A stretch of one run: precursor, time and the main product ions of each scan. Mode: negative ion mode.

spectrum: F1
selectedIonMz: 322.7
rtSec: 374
mz: [118.9, 170.8]
relInt: [0.54, 1.00]

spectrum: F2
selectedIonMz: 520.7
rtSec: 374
mz: [126.9, 159.8, 316.8, 364.7, 364.8, 366.7]
relInt: [1.00, 0.48, 0.49, 0.59, 0.55, 0.83]

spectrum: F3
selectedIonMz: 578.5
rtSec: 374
mz: [252.8, 254.8, 255.8, 322.7]
relInt: [0.71, 1.00, 0.10, 0.08]

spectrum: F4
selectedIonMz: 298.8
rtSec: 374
mz: [153.0]
relInt: [1.00]

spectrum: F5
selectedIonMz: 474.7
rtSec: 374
mz: [126.9]
relInt: [1.00]

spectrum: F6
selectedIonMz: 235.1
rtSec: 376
mz: [177.1, 235.1, 235.1]
relInt: [0.79, 0.51, 1.00]

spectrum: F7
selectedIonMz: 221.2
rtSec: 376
mz: [221.2]
relInt: [1.00]

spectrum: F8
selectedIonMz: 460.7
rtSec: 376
mz: [126.9]
relInt: [1.00]

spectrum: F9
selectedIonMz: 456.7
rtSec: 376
mz: [328.9]
relInt: [1.00]

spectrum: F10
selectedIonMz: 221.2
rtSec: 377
mz: [205.1, 221.2]
relInt: [0.48, 1.00]

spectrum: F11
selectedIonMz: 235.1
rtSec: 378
mz: [177.1, 235.1]
relInt: [0.74, 1.00]

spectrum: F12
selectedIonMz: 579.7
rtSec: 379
mz: [126.9, 254.8, 300.1]
relInt: [1.00, 0.61, 0.30]

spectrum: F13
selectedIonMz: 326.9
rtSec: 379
mz: [118.9, 120.9, 170.8, 172.8, 174.8, 326.9]
relInt: [0.38, 0.42, 0.20, 1.00, 0.22, 0.40]

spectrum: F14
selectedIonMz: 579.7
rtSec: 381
mz: [126.9]
relInt: [1.00]

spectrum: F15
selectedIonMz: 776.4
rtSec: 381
mz: [126.9, 214.9, 216.9, 398.7, 400.7, 477.7, 479.7, 774.4, 776.4]
relInt: [0.81, 1.00, 0.60, 0.80, 0.42, 0.42, 0.55, 0.42, 1.00]

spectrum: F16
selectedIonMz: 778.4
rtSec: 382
mz: [184.8, 214.9, 318.7, 336.8, 400.7, 412.7, 444.7, 446.7, 470.7, 479.6, 479.7, 524.6, 526.6, 600.6, 776.4, 778.4]
relInt: [0.40, 0.31, 0.31, 0.44, 0.77, 0.32, 0.41, 0.47, 0.34, 0.41, 0.33, 0.34, 0.36, 0.42, 0.59, 1.00]

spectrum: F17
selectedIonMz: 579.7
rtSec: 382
mz: [126.9, 180.8]
relInt: [1.00, 0.48]

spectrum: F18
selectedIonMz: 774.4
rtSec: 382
mz: [109.0, 126.9, 213.4, 214.9, 216.8, 442.7, 461.7, 479.6, 598.6, 772.4, 774.4]
relInt: [0.40, 1.00, 0.37, 0.59, 0.69, 0.39, 0.37, 0.36, 0.46, 0.48, 0.47]

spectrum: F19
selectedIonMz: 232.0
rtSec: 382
mz: [232.0]
relInt: [1.00]

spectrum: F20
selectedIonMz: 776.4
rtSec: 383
mz: [126.9, 214.9, 216.9, 218.8, 400.7, 468.6, 477.7, 479.6, 481.7, 522.6, 600.6, 776.4]
relInt: [0.43, 0.94, 0.52, 0.44, 0.73, 0.57, 1.00, 0.52, 0.52, 0.67, 0.56, 0.58]

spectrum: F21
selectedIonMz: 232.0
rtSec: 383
mz: [168.1, 169.1, 232.0]
relInt: [0.60, 0.27, 1.00]

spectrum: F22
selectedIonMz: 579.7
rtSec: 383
mz: [126.9, 254.7]
relInt: [1.00, 0.94]

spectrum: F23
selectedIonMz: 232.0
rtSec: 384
mz: [147.0, 168.1, 169.1, 232.0]
relInt: [0.26, 0.77, 0.29, 1.00]

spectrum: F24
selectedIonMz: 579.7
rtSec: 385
mz: [254.8, 337.9, 419.8]
relInt: [0.69, 1.00, 0.75]

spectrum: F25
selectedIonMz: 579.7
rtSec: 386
mz: [126.9, 254.7, 419.8, 421.8]
relInt: [0.79, 0.83, 0.92, 1.00]

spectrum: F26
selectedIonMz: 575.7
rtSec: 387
mz: [240.8, 250.8, 252.7, 252.8, 254.7, 417.8]
relInt: [0.24, 0.65, 0.33, 1.00, 0.77, 0.37]

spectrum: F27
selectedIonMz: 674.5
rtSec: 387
mz: [252.8, 416.7, 418.7, 430.7]
relInt: [0.44, 0.65, 1.00, 0.43]

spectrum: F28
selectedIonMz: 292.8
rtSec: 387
mz: [220.1, 221.2]
relInt: [0.53, 1.00]

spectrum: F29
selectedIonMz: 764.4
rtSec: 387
mz: [126.9, 172.8, 331.8, 348.8, 442.7, 442.8, 476.7, 478.7, 480.7, 480.7, 556.6, 558.6, 560.6, 604.6, 636.5, 637.5, 638.5, 640.5, 642.5]
relInt: [0.17, 0.16, 0.14, 0.22, 0.14, 0.14, 0.22, 0.27, 0.17, 0.18, 0.15, 0.35, 0.24, 0.20, 0.21, 0.21, 1.00, 0.78, 0.19]

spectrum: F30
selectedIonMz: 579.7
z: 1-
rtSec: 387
mz: [150.0, 230.8, 340.9, 419.8]
relInt: [0.34, 0.37, 1.00, 0.78]

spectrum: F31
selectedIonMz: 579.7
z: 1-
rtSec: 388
mz: [160.8, 337.9, 337.9, 339.9, 339.9, 419.8, 421.8, 499.7]
relInt: [0.50, 0.55, 0.89, 1.00, 0.80, 0.96, 0.50, 0.58]

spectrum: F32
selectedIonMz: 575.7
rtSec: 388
mz: [126.9, 204.9, 250.8, 252.8, 254.8, 337.9, 419.8]
relInt: [0.23, 0.16, 0.30, 1.00, 0.74, 0.31, 0.20]

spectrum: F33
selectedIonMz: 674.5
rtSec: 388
mz: [116.9, 126.9, 160.8, 311.0, 419.7, 496.7, 497.7, 498.7, 499.6, 514.7, 592.6, 674.5]
relInt: [0.43, 1.00, 0.39, 0.35, 0.35, 0.71, 0.35, 0.35, 0.35, 0.50, 0.39, 0.42]

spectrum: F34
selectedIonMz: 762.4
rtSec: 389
mz: [126.9, 216.8, 396.7, 397.8, 398.7, 412.7, 414.7, 442.8, 476.7, 478.7, 479.7, 480.7, 554.6, 556.6, 558.6, 634.5, 636.5, 637.5, 638.5, 639.5, 639.5, 640.5]
relInt: [0.15, 0.14, 0.29, 0.15, 0.18, 0.14, 0.18, 0.14, 0.28, 0.27, 0.13, 0.16, 0.18, 0.78, 0.59, 0.22, 0.60, 0.13, 1.00, 0.15, 0.12, 0.32]

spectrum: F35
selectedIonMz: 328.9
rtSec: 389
mz: [118.9]
relInt: [1.00]

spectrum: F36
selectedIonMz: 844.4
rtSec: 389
mz: [170.8, 216.8, 218.8, 230.8, 248.8, 270.8, 360.8, 372.8, 396.8, 466.7, 476.7, 512.7, 558.6, 560.6, 604.6, 680.5, 762.4, 764.4]
relInt: [0.35, 1.00, 0.33, 0.32, 0.48, 0.44, 0.42, 0.47, 0.61, 0.97, 0.41, 0.34, 0.65, 0.35, 0.49, 0.38, 0.44, 0.59]

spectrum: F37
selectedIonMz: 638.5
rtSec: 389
mz: [126.9, 229.0]
relInt: [1.00, 0.32]

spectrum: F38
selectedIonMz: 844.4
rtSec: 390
mz: [174.8, 214.8, 216.8, 218.8, 238.8, 362.8, 398.8, 416.7, 464.7, 478.7, 546.6, 554.6, 558.6, 562.6, 602.6, 604.6, 604.6, 606.6, 762.4, 764.4]
relInt: [0.50, 0.75, 0.48, 1.00, 0.89, 0.44, 0.47, 0.59, 0.78, 0.51, 0.41, 0.45, 0.60, 0.65, 0.92, 0.39, 0.51, 0.70, 0.59, 0.54]

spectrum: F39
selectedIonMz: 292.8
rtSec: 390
mz: [110.0]
relInt: [1.00]

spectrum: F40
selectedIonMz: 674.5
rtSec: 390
mz: [126.9, 161.8, 252.8, 338.8, 416.7, 497.7, 512.7, 514.7, 642.9]
relInt: [1.00, 0.89, 0.67, 0.90, 0.62, 0.65, 0.60, 0.95, 0.75]

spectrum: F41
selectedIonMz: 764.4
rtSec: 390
mz: [126.9, 396.8, 398.8, 412.7, 414.7, 416.7, 442.8, 476.7, 478.7, 480.7, 524.7, 558.6, 638.5, 640.5, 754.0]
relInt: [0.54, 0.32, 0.35, 0.36, 0.33, 0.29, 0.30, 0.36, 0.77, 0.50, 0.28, 0.44, 1.00, 0.97, 0.34]

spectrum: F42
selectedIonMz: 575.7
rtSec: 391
mz: [126.9, 247.2, 250.8, 252.8, 254.7]
relInt: [0.27, 0.22, 0.21, 1.00, 0.28]

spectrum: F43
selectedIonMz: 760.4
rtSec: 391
mz: [126.9, 258.9, 276.9, 284.8, 396.8, 476.7, 478.7, 554.6, 556.6, 557.6, 634.5, 636.5, 638.5]
relInt: [0.51, 0.40, 0.39, 0.37, 0.47, 0.50, 0.47, 0.96, 0.55, 0.47, 0.40, 1.00, 0.72]

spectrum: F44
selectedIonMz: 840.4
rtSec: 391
mz: [126.9, 172.8, 216.8, 218.8, 464.7, 760.4]
relInt: [1.00, 0.46, 0.98, 0.45, 0.95, 0.52]

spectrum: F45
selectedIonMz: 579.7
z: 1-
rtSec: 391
mz: [339.9]
relInt: [1.00]

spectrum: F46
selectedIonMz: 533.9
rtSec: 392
mz: [126.9, 281.8]
relInt: [1.00, 0.37]

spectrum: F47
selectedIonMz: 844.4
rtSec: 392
mz: [126.9, 216.8, 218.8, 304.8, 395.8, 466.7, 602.6, 604.6]
relInt: [0.61, 1.00, 0.73, 0.30, 0.30, 0.31, 0.50, 0.33]

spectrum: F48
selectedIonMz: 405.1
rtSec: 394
mz: [120.9, 158.8, 160.8, 212.1, 213.1, 326.9, 326.9, 327.9, 327.9, 328.9]
relInt: [0.06, 0.05, 0.10, 1.00, 0.14, 0.08, 0.52, 0.05, 0.08, 0.35]

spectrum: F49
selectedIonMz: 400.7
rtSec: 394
mz: [294.9]
relInt: [1.00]

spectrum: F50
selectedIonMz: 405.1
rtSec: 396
mz: [158.8, 160.8, 172.8, 188.8, 212.1, 213.1, 326.9, 326.9, 328.9, 380.9]
relInt: [0.06, 0.03, 0.03, 0.03, 1.00, 0.12, 0.06, 0.14, 0.33, 0.04]

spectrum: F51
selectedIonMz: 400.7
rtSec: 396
mz: [294.9]
relInt: [1.00]

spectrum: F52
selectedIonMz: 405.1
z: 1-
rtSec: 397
mz: [212.1, 213.1, 214.1, 326.9, 328.9]
relInt: [1.00, 0.09, 0.03, 0.08, 0.09]

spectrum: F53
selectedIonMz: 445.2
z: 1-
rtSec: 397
mz: [368.2]
relInt: [1.00]

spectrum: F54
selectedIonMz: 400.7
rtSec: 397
mz: [126.9, 324.9]
relInt: [1.00, 0.92]

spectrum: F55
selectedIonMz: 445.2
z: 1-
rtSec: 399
mz: [314.2]
relInt: [1.00]

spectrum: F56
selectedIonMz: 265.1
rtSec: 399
mz: [265.1]
relInt: [1.00]

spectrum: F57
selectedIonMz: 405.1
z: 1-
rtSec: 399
mz: [212.1, 213.1, 326.9, 328.9]
relInt: [1.00, 0.10, 0.06, 0.08]

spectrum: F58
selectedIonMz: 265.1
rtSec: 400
mz: [134.8, 265.2]
relInt: [0.47, 1.00]

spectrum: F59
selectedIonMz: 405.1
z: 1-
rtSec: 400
mz: [212.1, 213.1, 214.1, 326.9, 328.9]
relInt: [1.00, 0.12, 0.03, 0.08, 0.06]

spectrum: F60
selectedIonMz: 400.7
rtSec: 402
mz: [294.9, 400.9]
relInt: [1.00, 0.57]

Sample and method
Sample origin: Asparagopsis taxiformis
MS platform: Bruker timsTOF
Material: gametophyte thalli
Sampling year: 2023
Time: Winter
Run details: fractiontype: F'; temp: 17; sample source: sample
Project: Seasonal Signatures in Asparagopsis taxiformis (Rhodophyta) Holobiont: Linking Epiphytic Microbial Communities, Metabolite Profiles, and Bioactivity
